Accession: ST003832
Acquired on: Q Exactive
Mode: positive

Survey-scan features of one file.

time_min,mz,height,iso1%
13.10,570.947,1.2e5,26
13.13,565.994,4.3e4,27
13.18,523.998,4.4e5,11
13.21,586.994,1.0e5,27
13.21,988.647,8.6e4,-
13.21,603.024,7.3e4,22
13.21,988.410,5.8e4,-
13.21,467.108,4.8e4,-
13.21,545.983,4.4e4,-
13.21,562.994,4.1e4,-
13.23,598.068,1.5e5,18
13.23,545.967,1.1e5,-
13.23,567.947,4.8e4,-
13.23,989.766,4.6e4,-
13.23,422.036,4.4e4,-
13.23,229.199,3.9e4,-
13.26,405.009,9.6e4,-
13.26,385.037,6.7e4,-
13.26,380.082,5.1e4,-
13.29,363.055,8.6e4,-
13.29,405.970,6.0e4,-
13.29,451.939,4.2e4,-
13.29,330.073,4.1e4,-
13.31,989.471,5.1e4,-
13.34,830.589,4.5e4,-
13.34,988.883,4.4e4,-
13.36,177.087,7.6e4,-
13.36,988.588,7.4e4,50
13.36,988.704,6.5e4,-
13.36,152.057,4.9e4,-
13.36,989.528,4.5e4,-
13.39,988.528,4.1e4,-
13.42,155.056,7.0e4,-
13.42,561.998,3.9e4,-
13.44,499.003,7.6e4,-
13.54,246.181,3.7e5,-
13.57,129.102,8.5e4,-
13.57,84.081,5.5e4,-
13.57,988.764,4.3e4,-
13.57,857.469,4.3e4,-
